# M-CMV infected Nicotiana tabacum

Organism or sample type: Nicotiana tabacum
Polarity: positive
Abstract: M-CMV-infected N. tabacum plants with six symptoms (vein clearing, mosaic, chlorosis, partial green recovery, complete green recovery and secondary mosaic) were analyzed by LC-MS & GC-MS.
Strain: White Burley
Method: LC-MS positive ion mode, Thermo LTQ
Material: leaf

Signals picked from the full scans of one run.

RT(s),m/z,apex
358,726.6,1.5e4
358,743.9,1.3e4
359,877.4,1.6e4
360,666.7,2.0e4
360,757.8,1.9e4
360,335.5,2.9e4
360,413.6,2.6e4
360,595.8,2.3e4
360,310.5,2.0e4
360,551.4,2.5e4
361,371.3,1.9e4
361,388.1,5.0e4
361,693.8,4.2e4
361,689.6,3.9e4
361,580.3,1.4e4
361,387.4,1.3e4
361,750.7,1.3e4
361,912.3,1.2e4
362,745.3,1.4e4
362,591.6,5.7e4
362,570.5,1.1e4
363,449.3,3.2e4
363,658.6,3.2e4
363,732.6,2.2e4
363,883.4,2.1e4
363,666.6,1.9e4
363,733.6,1.9e4
363,686.6,1.8e4
363,583.5,1.7e4
363,623.9,1.4e4
363,435.2,1.4e4
363,718.6,1.3e4
363,933.0,1.3e4
363,425.6,1.2e4
363,549.6,1.2e4
363,447.5,1.2e4
363,517.3,1.1e4
363,288.4,1.1e4
363,659.3,2.8e4
363,982.0,2.5e4
363,685.7,2.2e4
363,443.5,1.4e4
363,676.7,1.2e4
363,668.7,1.2e4
363,548.6,1.2e4
363,872.3,1.1e4
363,890.6,5.5e4
363,906.3,2.6e4
363,787.8,2.3e4
363,835.5,2.1e4
363,610.7,2.0e4
363,584.7,1.9e4
363,637.9,1.6e4
363,707.8,1.5e4
363,950.6,1.4e4
364,607.8,3.6e4
364,720.0,2.4e4
364,708.8,1.5e4
364,840.6,1.4e4
364,680.8,1.4e4
364,585.7,1.4e4
364,271.4,1.3e4
364,674.4,1.3e4
364,165.1,1.2e4
364,616.7,1.1e4
364,866.7,1.1e4
364,728.7,1.1e4
364,915.7,4.2e4
364,881.8,3.6e4
364,280.2,3.5e4
364,617.7,3.1e4
364,638.5,2.9e4
364,903.8,2.9e4
364,913.8,2.5e4
364,978.7,2.3e4
364,905.9,2.2e4
364,822.8,2.2e4
364,896.0,2.1e4
364,977.9,2.1e4
364,877.9,2.0e4
364,640.5,2.0e4
364,88.1,1.9e4
364,845.9,1.8e4
364,704.7,1.8e4
364,870.7,1.8e4
364,768.7,1.7e4
364,843.8,1.7e4
364,875.1,1.6e4
364,756.5,1.6e4
364,893.4,1.6e4
364,930.8,1.5e4
364,832.8,1.4e4
364,766.7,1.4e4
364,657.9,1.4e4
364,239.3,1.3e4
364,897.3,1.2e4
364,537.4,1.2e4
364,994.9,1.2e4
364,227.0,1.2e4
364,626.7,1.1e4
